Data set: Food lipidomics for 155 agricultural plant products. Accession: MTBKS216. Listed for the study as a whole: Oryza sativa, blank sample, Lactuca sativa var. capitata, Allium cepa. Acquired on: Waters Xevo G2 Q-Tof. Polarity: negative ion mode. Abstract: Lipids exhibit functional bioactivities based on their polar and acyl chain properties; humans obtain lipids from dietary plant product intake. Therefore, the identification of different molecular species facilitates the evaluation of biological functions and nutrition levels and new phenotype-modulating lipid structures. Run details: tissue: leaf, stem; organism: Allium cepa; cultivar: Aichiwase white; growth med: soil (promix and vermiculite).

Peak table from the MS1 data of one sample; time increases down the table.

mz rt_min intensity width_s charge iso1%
134.040 0.05 3.6e2 1 - -
145.932 0.05 7.5e2 2 - -
134.867 0.05 6.6e2 4 - -
162.987 0.06 2.1e2 2 - -
341.047 0.06 3.8e2 1 - -
100.937 0.06 2.1e2 1 - -
160.840 0.07 6.6e2 1 - -
210.951 0.07 6.2e2 4 - -
324.708 0.07 2.3e2 2 - -
125.870 0.08 2.6e2 1 - -
137.012 0.09 2.6e2 2 - -
160.843 0.09 4.3e2 2 - -
144.883 0.09 2.7e2 5 - -
197.803 0.09 4.4e2 4 - -
295.046 0.11 3.3e2 4 - -
261.893 0.11 8.5e2 2 - -
180.922 0.11 2.8e2 3 - -
100.934 0.12 5.2e2 1 - -
178.979 0.12 3.8e2 7 - -
252.997 0.13 3.3e2 4 - -
197.809 0.14 4.5e2 3 - -
182.923 0.14 2.4e2 2 - -
257.820 0.14 3.6e2 2 - -
199.806 0.14 2.5e2 3 - -
100.931 0.15 3.7e2 2 - -
125.874 0.15 2.4e2 3 - -
180.842 0.16 7.7e2 1 - -
106.041 0.16 2.0e2 5 - -
257.816 0.17 3.0e2 2 - -
341.048 0.18 4.7e2 2 - -
182.841 0.18 3.5e2 1 - -
174.959 0.18 2.5e2 5 - -
141.870 0.18 2.3e2 1 - -
261.895 0.18 2.3e2 2 - -
144.880 0.19 2.7e2 2 - -
197.805 0.19 5.5e2 1 - -
320.719 0.19 4.1e2 2 - -
187.861 0.19 2.8e2 3 - -
195.809 0.20 2.6e2 2 - -
182.952 0.20 3.9e2 1 - -
136.862 0.20 2.6e2 2 - -
199.807 0.20 2.6e2 2 - -
210.949 0.21 7.1e2 2 - -
322.710 0.21 5.0e2 2 - -
162.837 0.21 3.4e2 1 - -
160.844 0.21 3.3e2 3 - -
100.938 0.21 2.2e2 3 - -
305.938 0.22 3.0e2 1 - -
142.883 0.22 2.5e2 5 - -
206.968 0.22 5.2e2 2 - -
180.926 0.22 3.2e2 1 - -
252.997 0.22 3.0e2 2 - -
125.874 0.22 2.8e2 3 - -
334.888 0.23 5.6e2 2 - -
178.978 0.23 2.6e2 1 - -
144.878 0.24 6.3e2 1 - -
950.463 0.24 3.5e2 6 - -
145.033 0.24 4.6e2 2 - -
298.996 0.24 3.2e2 2 - -
477.150 0.24 2.5e2 3 - -
385.108 0.25 5.1e2 3 - -
163.038 0.25 4.1e2 1 - -
918.471 0.25 3.8e2 2 - -
242.981 0.25 2.9e2 1 - -
161.044 0.25 2.6e2 4 - -
184.991 0.25 5.6e2 4 - -
193.016 0.25 4.7e2 5 - -
611.153 0.25 3.9e2 3 - -
625.141 0.26 8.5e2 4 - -
115.005 0.26 3.6e2 5 - -
693.108 0.26 3.2e2 4 - -
151.042 0.26 2.7e2 4 - -
101.028 0.26 2.6e2 2 - -
128.961 0.27 7.4e2 3 - -
326.095 0.27 5.5e2 4 - -
417.213 0.27 3.1e2 3 - -
917.475 0.28 6.7e2 4 - -
138.970 0.28 6.4e2 7 - -
263.023 0.28 6.2e2 4 - -
347.026 0.28 5.0e2 3 - -
145.952 0.28 4.3e2 3 - -
135.045 0.28 4.2e2 3 - -
435.219 0.28 3.9e2 4 - -
111.010 0.28 5.5e2 6 - -
342.140 0.30 8.4e2 5 - -
101.021 0.30 2.4e2 4 - -
282.110 0.31 6.6e2 2 - -
226.994 0.31 5.4e2 2 - -
239.043 0.31 5.0e2 5 - -
250.008 0.31 3.6e2 2 - -
640.219 0.31 2.9e2 5 - -
177.008 0.31 6.3e2 5 - -
210.994 0.31 4.2e2 3 - -
420.882 0.31 3.1e2 4 - -
193.020 0.32 7.3e2 2 - -
251.007 0.32 4.9e2 2 - -
117.021 0.32 3.1e2 3 - -
229.110 0.32 2.2e2 5 - -
234.873 0.32 7.0e2 3 - -
145.014 0.32 6.9e2 1 - -
934.467 0.32 6.4e2 8 - -
236.874 0.32 6.1e2 3 - -
437.241 0.32 5.5e2 3 - -
396.850 0.32 2.0e2 3 - -
404.106 0.32 3.2e2 2 - -
624.233 0.32 3.1e2 3 - -
144.884 0.32 2.4e2 4 - -
255.022 0.33 6.5e2 4 - -
246.991 0.33 3.3e2 2 - -
330.974 0.33 4.5e2 3 - -
138.972 0.33 2.6e2 3 - -
672.143 0.33 2.2e2 2 - -
216.889 0.33 2.1e2 2 - -
206.973 0.34 4.2e2 1 - -
332.978 0.34 8.3e2 4 - -
282.114 0.34 6.4e2 2 - -
213.112 0.34 4.8e2 3 - -
435.230 0.34 3.9e2 2 - -
274.968 0.34 3.0e2 3 - -
770.415 0.35 7.6e2 2 - -
915.493 0.35 5.6e2 7 - -
226.997 0.35 4.8e2 2 - -
180.840 0.35 4.5e2 3 - -
315.114 0.35 2.2e2 4 - -
373.009 0.35 8.4e2 3 - -
162.843 0.35 5.2e2 2 - -
329.037 0.35 3.3e2 2 - -
120.979 0.36 7.8e2 2 - -
100.934 0.36 7.2e2 5 - -
178.975 0.36 4.1e2 3 - -
127.024 0.36 3.8e2 1 - -
216.886 0.36 3.5e2 2 - -
370.979 0.36 2.2e2 3 - -
330.964 0.37 4.4e2 2 - -
170.909 0.37 3.0e2 3 - -
219.849 0.37 6.0e2 2 - -
176.846 0.37 6.0e2 3 - -
329.032 0.37 4.2e2 2 - -
627.218 0.37 3.3e2 2 - -
357.032 0.37 2.2e2 2 - -
162.840 0.37 8.2e2 3 - -
219.846 0.37 7.7e2 1 - -
132.870 0.37 6.1e2 5 - -
160.845 0.38 7.0e2 2 - -
302.880 0.38 3.4e2 3 - -
144.882 0.38 2.6e2 2 - -
310.973 0.38 6.5e2 5 - -
713.259 0.38 4.0e2 1 - -
105.019 0.38 2.7e2 4 - -
424.869 0.38 2.6e2 1 - -
473.957 0.38 2.3e2 2 - -
264.856 0.39 6.8e2 1 - -
136.974 0.39 5.3e2 1 - -
137.011 0.39 4.4e2 1 - -
134.865 0.39 4.1e2 6 - -
188.909 0.39 2.1e2 2 - -
306.885 0.39 3.6e2 1 - -
189.857 0.39 2.9e2 3 - -
348.858 0.39 2.3e2 2 - -
265.004 0.39 2.1e2 2 - -
142.934 0.40 4.6e2 5 - -
145.033 0.40 3.5e2 5 - -
165.979 0.40 2.3e2 3 - -
286.035 0.40 2.2e2 3 - -
180.900 0.40 6.2e2 3 - -
187.946 0.40 3.8e2 4 - -
503.150 0.40 2.6e2 5 - -
283.098 0.40 2.0e2 2 - -
173.063 0.41 8.1e2 4 - -
711.126 0.41 2.9e2 3 - -
116.965 0.41 2.5e2 2 - -
501.138 0.42 7.4e2 3 - -
145.933 0.42 3.7e2 2 - -
134.868 0.42 3.6e2 5 - -
306.879 0.42 3.5e2 3 - -
320.001 0.42 2.9e2 2 - -
283.048 0.42 2.8e2 5 - -
365.046 0.42 2.6e2 3 - -
144.933 0.43 4.1e2 4 - -
128.024 0.44 5.0e2 4 - -
304.880 0.44 4.9e2 4 - -
545.117 0.44 4.3e2 4 - -
757.100 0.44 4.2e2 7 - -
129.019 0.44 3.1e2 7 - -
261.889 0.45 2.7e2 2 - -
188.911 0.45 2.3e2 9 - -
256.953 0.45 4.6e2 3 - -
211.089 0.45 3.2e2 3 - -
162.014 0.46 7.9e2 6 - -
219.106 0.46 7.6e2 5 - -
285.043 0.46 5.8e2 2 - -
489.026 0.46 4.8e2 5 - -
547.116 0.46 4.5e2 6 - -
180.841 0.46 4.2e2 4 - -
187.863 0.46 2.6e2 2 - -
361.981 0.46 2.3e2 4 - -
160.842 0.47 4.8e2 3 - -
316.956 0.47 3.5e2 2 - -
162.981 0.47 3.2e2 2 - -
487.024 0.48 5.0e2 4 - -
132.867 0.48 3.9e2 3 - -
306.877 0.48 2.1e2 2 - -
313.112 0.48 7.9e2 1 - -
125.875 0.48 2.8e2 6 - -
163.006 0.48 8.0e2 3 - -
162.839 0.48 4.5e2 6 - -
302.885 0.48 3.7e2 2 - -
257.820 0.49 4.8e2 4 - -
261.895 0.49 3.4e2 2 - -
158.977 0.49 2.4e2 2 - -
252.994 0.49 2.3e2 2 - -
361.989 0.49 3.9e2 3 - -
164.836 0.49 3.0e2 3 - -
364.984 0.50 6.9e2 3 - -
134.988 0.50 2.1e2 3 - -
197.807 0.50 6.9e2 7 - -
211.087 0.50 3.4e2 4 - -
298.998 0.50 2.8e2 1 - -
109.045 0.51 4.4e2 2 - -
385.062 0.51 3.8e2 2 - -
173.067 0.51 4.5e2 2 - -
318.951 0.51 2.1e2 3 - -
100.935 0.52 5.7e2 5 - -
545.123 0.52 4.6e2 4 - -
199.802 0.52 4.6e2 2 - -
432.088 0.52 3.5e2 2 - -
137.011 0.52 2.0e2 3 - -
158.981 0.53 5.2e2 3 - -
547.119 0.53 3.4e2 2 - -
229.880 0.53 2.7e2 2 - -
127.019 0.53 6.0e2 1 - -
109.041 0.53 5.7e2 6 - -
755.092 0.53 2.5e2 2 - -
363.976 0.53 2.4e2 3 - -
160.845 0.54 4.0e2 1 - -
299.004 0.54 3.4e2 3 - -
178.978 0.54 4.8e2 6 - -
188.907 0.54 2.7e2 3 - -
100.932 0.55 6.0e2 2 - -
199.805 0.55 3.7e2 1 - -
259.814 0.55 2.4e2 3 - -
123.058 0.55 2.4e2 2 - -
239.065 0.56 5.9e2 2 - -
132.866 0.56 3.0e2 2 - -
142.885 0.56 2.3e2 2 - -
137.013 0.56 6.9e2 1 - -
176.839 0.56 6.0e2 2 - -
144.878 0.56 2.3e2 3 - -
144.882 0.57 4.2e2 3 - -
263.888 0.57 2.6e2 3 - -
142.881 0.58 3.0e2 2 - -
134.866 0.58 2.6e2 4 - -
182.957 0.58 2.4e2 2 - -
197.810 0.59 4.4e2 2 - -
109.038 0.59 3.4e2 2 - -
199.808 0.59 3.4e2 3 - -
429.092 0.60 6.4e2 1 - -
206.974 0.60 4.7e2 8 - -
132.869 0.60 2.9e2 4 - -
132.864 0.60 2.4e2 2 - -
282.999 0.60 2.1e2 3 - -
160.842 0.61 4.9e2 5 - -
295.044 0.61 3.5e2 2 - -
263.892 0.61 3.3e2 2 - -
341.050 0.61 2.8e2 2 - -
178.974 0.62 4.8e2 2 - -
257.820 0.62 3.8e2 2 - -
320.718 0.62 2.6e2 1 - -
255.821 0.62 5.6e2 2 - -
322.723 0.62 2.3e2 3 - -
113.002 0.62 2.2e2 2 - -
100.934 0.63 7.0e2 1 - -
252.992 0.65 7.2e2 1 - -
178.978 0.65 4.3e2 8 - -
197.808 0.66 4.9e2 10 - -
199.804 0.66 4.0e2 3 - -
305.936 0.67 2.2e2 2 - -
137.012 0.67 4.7e2 3 - -
158.976 0.67 3.3e2 4 - -
162.837 0.67 2.4e2 3 - -
160.843 0.67 3.6e2 2 - -
299.001 0.67 2.6e2 4 - -
148.054 0.67 2.2e2 1 - -
123.054 0.68 2.0e2 2 - -
109.040 0.68 6.0e2 8 - -
144.884 0.68 3.0e2 4 - -
257.818 0.69 5.1e2 3 - -
125.875 0.71 3.3e2 3 - -
127.869 0.71 2.3e2 3 - -
210.950 0.72 7.0e2 5 - -
320.718 0.73 4.4e2 2 - -
303.937 0.73 2.4e2 3 - -
199.806 0.73 4.0e2 3 - -
109.043 0.74 5.9e2 3 - -
257.821 0.74 3.9e2 3 - -
158.975 0.74 4.4e2 2 - -
341.048 0.74 3.0e2 1 - -
142.881 0.74 2.7e2 3 - -
263.890 0.75 3.2e2 2 - -
132.868 0.75 3.0e2 5 - -
160.841 0.76 4.2e2 1 - -
134.035 0.76 2.7e2 1 - -
298.998 0.76 2.4e2 5 - -
182.956 0.76 2.5e2 2 - -
223.840 0.77 2.7e2 3 - -
255.821 0.78 6.7e2 3 - -
125.871 0.79 4.8e2 3 - -
132.868 0.79 3.6e2 2 - -
106.041 0.79 2.7e2 1 - -
195.814 0.79 4.3e2 3 - -
341.053 0.79 3.6e2 2 - -
161.012 0.79 4.0e2 2 - -
220.851 0.80 2.4e2 2 - -
261.895 0.80 6.9e2 3 - -
293.175 0.81 4.3e2 2 - -
256.955 0.81 2.5e2 2 - -
263.888 0.81 2.2e2 2 - -
144.883 0.81 5.1e2 3 - -
109.038 0.82 7.6e2 2 - -
195.811 0.82 5.9e2 3 - -
257.818 0.82 4.6e2 5 - -
320.714 0.82 2.7e2 1 - -
259.818 0.83 3.1e2 3 - -
354.049 0.83 3.1e2 2 - -
162.840 0.83 3.2e2 3 - -
223.839 0.83 2.9e2 1 - -
158.975 0.84 4.8e2 2 - -
100.935 0.84 6.1e2 3 - -
356.053 0.84 2.2e2 1 - -
160.842 0.85 4.0e2 5 - -
199.806 0.85 4.0e2 2 - -
161.011 0.85 2.0e2 2 - -
137.008 0.85 3.1e2 4 - -
341.057 0.85 2.4e2 3 - -
263.895 0.86 3.7e2 2 - -
707.402 0.87 2.9e2 1 - -
255.825 0.87 4.8e2 2 - -
134.863 0.87 3.8e2 3 - -
322.721 0.87 3.2e2 3 - -
223.834 0.87 2.2e2 3 - -
320.719 0.87 4.4e2 2 - -
142.883 0.87 2.0e2 1 - -
123.053 0.88 3.3e2 1 - -
322.713 0.88 2.6e2 5 - -
134.034 0.89 3.2e2 2 - -
737.419 0.89 3.0e2 2 - -
197.809 0.90 6.9e2 2 - -
255.819 0.90 5.4e2 1 - -
160.845 0.90 4.5e2 3 - -
433.256 0.91 2.7e2 4 - -
770.374 0.91 5.0e2 1 - -
263.886 0.91 4.7e2 3 - -
137.034 0.91 2.8e2 1 - -
125.873 0.91 2.5e2 5 - -
305.937 0.91 2.2e2 2 - -
265.152 0.92 6.2e2 2 - -
299.864 0.92 2.6e2 3 - -
737.414 0.92 4.8e2 2 - -
144.883 0.92 4.0e2 2 - -
132.867 0.92 3.0e2 1 - -
187.860 0.93 4.4e2 2 - -
106.041 0.93 2.3e2 2 - -
800.400 0.93 3.5e2 2 - -
261.895 0.94 4.4e2 5 - -
320.717 0.94 3.2e2 2 - -
255.818 0.94 4.5e2 1 - -
160.840 0.94 2.3e2 3 - -
743.386 0.95 2.6e2 2 - -
132.868 0.95 3.4e2 3 - -
206.975 0.97 6.3e2 2 - -
322.712 0.97 4.7e2 3 - -
102.952 0.97 2.8e2 2 - -
773.398 0.97 2.3e2 3 - -
137.013 0.98 2.6e2 2 - -
221.841 0.99 8.6e2 2 - -
162.838 0.99 5.3e2 1 - -
106.042 0.99 2.6e2 2 - -
341.047 1.00 3.1e2 3 - -
182.838 1.00 2.4e2 4 - -
223.842 1.00 2.2e2 3 - -
125.872 1.00 2.2e2 2 - -
210.949 1.00 7.4e2 6 - -
360.274 1.00 5.2e2 3 - -
195.811 1.00 3.5e2 6 - -
257.817 1.01 5.9e2 3 - -
320.725 1.02 3.1e2 2 - -
299.871 1.02 2.1e2 3 - -
206.973 1.03 3.5e2 2 - -
771.406 1.03 3.1e2 2 - -
178.981 1.03 2.5e2 2 - -
360.280 1.03 2.9e2 2 - -
144.881 1.03 2.2e2 2 - -
158.975 1.04 6.6e2 3 - -
263.890 1.04 5.1e2 3 - -
132.867 1.04 2.8e2 4 - -
755.415 1.04 5.9e2 3 - -
707.399 1.06 6.5e2 2 - -
770.402 1.06 6.2e2 3 - -
144.877 1.06 3.3e2 2 - -
187.942 1.06 3.1e2 2 - -
